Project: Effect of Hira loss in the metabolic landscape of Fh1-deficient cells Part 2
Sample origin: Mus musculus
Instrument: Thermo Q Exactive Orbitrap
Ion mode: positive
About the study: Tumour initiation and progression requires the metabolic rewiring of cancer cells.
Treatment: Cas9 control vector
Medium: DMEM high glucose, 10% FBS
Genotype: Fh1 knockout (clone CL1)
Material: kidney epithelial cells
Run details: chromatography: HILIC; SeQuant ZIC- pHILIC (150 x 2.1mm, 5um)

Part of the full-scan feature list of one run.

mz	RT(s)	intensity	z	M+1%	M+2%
207.159	87	6.2e6	1	9	7
560.328	87	5.0e6	1	30	-
604.354	87	4.7e6	1	32	-
239.128	87	4.0e6	1	15	-
358.222	87	2.6e6	1	24	-
192.138	87	2.6e6	-	-	-
520.333	87	1.9e6	1	24	-
376.176	87	1.8e6	1	28	-
224.186	87	1.7e6	-	-	-
251.185	88	1.6e7	1	12	-
496.340	88	6.1e6	1	28	5
516.302	88	4.8e6	1	28	-
494.324	88	2.9e6	1	25	-
476.307	88	2.1e6	1	21	-
204.105	88	2.1e6	-	-	-
472.275	89	4.0e6	1	25	-
432.280	89	2.8e6	1	19	-
191.128	89	2.0e6	-	-	-
482.360	89	1.5e6	1	29	-
388.254	91	3.6e6	1	18	-
428.249	91	3.3e6	1	26	-
179.128	91	2.4e6	-	-	-
190.090	92	1.9e7	1	8	4
193.143	92	1.8e7	1	10	-
344.228	92	5.8e6	1	16	-
210.170	92	3.5e6	-	-	-
343.295	92	2.6e6	1	15	-
384.223	92	2.0e6	-	-	-
117.091	92	1.8e6	-	-	-
239.149	93	9.9e6	1	12	-
300.201	93	7.7e6	1	11	-
239.139	93	5.2e6	1	13	-
256.175	93	3.8e6	-	-	-
314.181	93	3.5e6	-	-	-
283.175	93	2.8e6	-	-	-
270.154	93	2.5e6	-	-	-
358.207	93	2.3e6	-	-	-
165.112	93	2.2e6	-	-	-
253.128	93	2.1e6	-	-	-
146.117	93	2.0e6	-	-	-
402.233	93	1.7e6	-	-	-
231.170	93	1.7e6	-	-	-
136.112	93	1.6e6	-	-	-
209.138	93	1.4e6	-	-	-
340.196	93	1.3e6	-	-	-
176.074	94	6.8e7	1	7	4
162.058	94	4.6e7	-	-	-
195.123	94	1.0e7	-	-	-
144.065	94	4.2e6	-	-	-
209.102	94	1.5e6	-	-	-
185.097	96	1.1e7	1	9	-
110.065	96	8.6e6	1	7	-
123.096	96	2.2e6	1	8	-
148.043	97	3.8e6	1	6	5
151.096	98	2.7e6	1	6	-
369.351	98	1.4e6	1	30	-
171.113	99	1.8e7	1	9	-
190.107	99	5.7e6	1	10	-
146.027	101	2.9e7	1	5	5
114.091	101	2.5e6	1	9	-
176.038	101	1.6e6	-	-	-
202.107	101	1.3e6	-	-	-
220.118	102	7.4e7	1	10	1
104.071	102	6.5e6	-	-	-
242.100	102	5.5e6	1	9	-
232.154	102	4.9e6	1	13	-
100.022	102	1.3e6	-	-	-
298.097	104	8.1e6	1	12	4
213.098	106	7.8e6	1	11	-
134.081	106	3.5e6	1	6	-
198.087	106	2.2e6	1	7	-
194.084	107	6.6e6	-	-	-
214.091	107	4.7e6	1	8	-
212.095	110	1.0e8	-	-	-
102.128	110	1.6e6	-	-	-
146.165	110	1.5e6	1	8	-
234.077	111	5.6e6	-	-	-
445.165	113	1.4e6	1	15	9
185.128	118	1.5e6	1	11	-
162.058	120	3.6e6	-	-	-
123.055	128	6.1e6	1	8	-
170.081	132	4.9e6	-	-	-
124.087	155	2.6e7	1	7	-
496.340	156	1.6e6	1	29	-
144.982	156	1.3e6	-	-	-
298.097	158	6.3e7	1	11	4
162.058	158	5.8e7	1	6	4
123.055	158	4.6e7	1	7	-
176.074	158	1.8e7	1	8	4
239.139	158	1.4e7	1	13	-
170.081	158	7.8e6	-	-	-
134.081	158	5.9e6	-	-	-
229.155	158	5.0e6	-	-	-
228.123	158	3.8e6	-	-	-
145.032	158	3.5e6	1	15	-
83.060	158	3.4e6	-	-	-
136.062	158	2.7e6	-	-	-
202.180	158	2.2e6	-	-	-
203.139	158	1.8e6	-	-	-
314.181	158	1.5e6	-	-	-
146.027	159	7.7e7	1	6	4
185.097	159	1.8e7	1	9	-
326.378	159	1.8e7	1	25	-
110.065	159	1.3e7	1	6	-
406.202	159	1.2e7	1	25	4
148.043	159	1.0e7	-	-	-
118.086	159	1.0e7	1	6	-
332.331	159	5.5e6	1	26	3
355.063	159	4.4e6	-	-	-
100.022	159	3.7e6	-	-	-
160.043	159	2.6e6	-	-	-
209.102	159	2.5e6	1	7	-
246.170	159	1.3e6	-	-	-
219.134	159	1.3e6	-	-	-
271.074	160	2.7e6	1	13	-
170.081	161	2.2e8	1	8	1
152.071	161	1.7e7	1	9	-
134.060	161	2.4e6	1	8	-
304.300	163	7.0e6	1	24	3
150.112	163	1.4e6	1	4	-
232.154	169	1.2e7	1	12	1
130.050	170	1.6e6	1	6	-
453.188	179	1.3e6	1	21	-
220.118	180	1.6e8	1	10	1
242.100	180	1.7e7	1	9	1
134.027	180	6.8e6	1	4	-
202.107	180	2.9e6	1	10	-
461.210	180	2.5e6	1	19	5
198.087	193	5.7e6	1	8	1
173.128	193	1.4e6	-	-	-
136.062	197	2.1e7	1	6	-
210.134	198	1.5e7	1	9	1
114.066	207	8.1e7	1	4	-
227.125	207	4.2e6	1	8	-
325.154	207	3.0e6	1	11	4
141.066	211	1.5e6	1	6	-
166.086	213	1.4e8	-	-	-
103.054	217	1.5e7	1	8	-
404.218	217	1.5e6	-	-	-
207.113	218	4.2e6	1	13	-
149.060	218	3.7e6	1	7	-
190.086	218	3.1e6	1	11	-
166.086	220	4.6e8	1	10	-
120.081	220	1.8e8	1	0	-
121.084	220	1.5e7	1	4	-
118.065	220	3.5e6	1	10	11
131.049	220	3.3e6	1	9	-
144.081	220	2.8e6	1	10	-
107.049	220	2.1e6	1	8	-
167.083	220	2.1e6	-	-	-
171.113	221	1.1e7	1	10	-
234.077	221	1.1e7	1	7	4
250.051	221	1.5e6	-	-	-
103.054	222	1.4e7	-	-	-
166.094	222	2.8e6	1	10	54
121.084	232	1.8e6	-	-	-
104.071	237	3.7e6	1	5	-
86.096	237	2.8e6	-	-	-
148.097	239	1.2e6	1	9	-
86.096	241	7.4e6	-	-	-
130.050	241	2.5e6	-	-	-
118.086	246	2.6e6	-	-	-
370.233	246	2.2e6	1	20	-
130.050	250	3.2e6	-	-	-
120.081	250	2.1e6	-	-	-
132.102	252	3.3e8	1	7	-
86.096	252	4.0e7	-	-	-
133.099	252	1.2e6	1	11	-
173.128	254	4.6e6	1	9	-
86.096	255	4.1e7	1	5	-
162.076	255	7.2e6	-	-	-
132.106	255	1.7e6	-	-	-
79.021	257	1.2e6	-	-	-
204.123	259	4.5e7	1	9	1
219.097	259	7.8e6	1	9	-
241.079	259	3.9e6	1	12	-
130.050	260	6.1e6	-	-	-
119.090	260	1.2e6	-	-	-
162.076	261	2.0e7	1	7	1
187.108	262	1.5e6	1	11	-
216.098	266	1.3e6	1	12	-
150.058	269	1.3e6	-	-	-
118.086	274	1.0e8	1	0	-
86.096	274	4.0e7	-	-	-
119.090	275	5.8e6	1	2	-
86.096	276	4.4e7	1	6	-
132.098	276	1.9e6	-	-	-
133.105	277	1.9e7	1	3	-
134.106	277	1.3e6	-	-	-
133.032	279	3.7e6	-	-	-
189.087	283	2.0e6	1	11	-
132.106	283	1.8e6	-	-	-
79.021	283	1.6e6	-	-	-
150.052	293	1.5e6	-	-	-
102.055	294	2.5e6	1	5	-
148.043	294	1.7e6	1	7	23
150.065	294	1.5e6	-	-	-
151.058	294	1.5e6	-	-	-
423.183	294	1.2e6	1	20	-
133.032	295	5.8e7	1	5	4
